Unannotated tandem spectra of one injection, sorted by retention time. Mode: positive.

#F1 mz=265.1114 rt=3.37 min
123.080:4 149.082:27 175.098:3 234.093:15 265.111:100

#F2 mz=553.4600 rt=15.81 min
156.957:5 350.896:5 553.460:100

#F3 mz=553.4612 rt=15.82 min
90.977:5 156.956:15 553.461:100

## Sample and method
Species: Streptomyces sp. BRA-346
Instrument: ESI-qQTOF Impact II
Medium: A1 medium
Treatment: no elicitor (control)
Project: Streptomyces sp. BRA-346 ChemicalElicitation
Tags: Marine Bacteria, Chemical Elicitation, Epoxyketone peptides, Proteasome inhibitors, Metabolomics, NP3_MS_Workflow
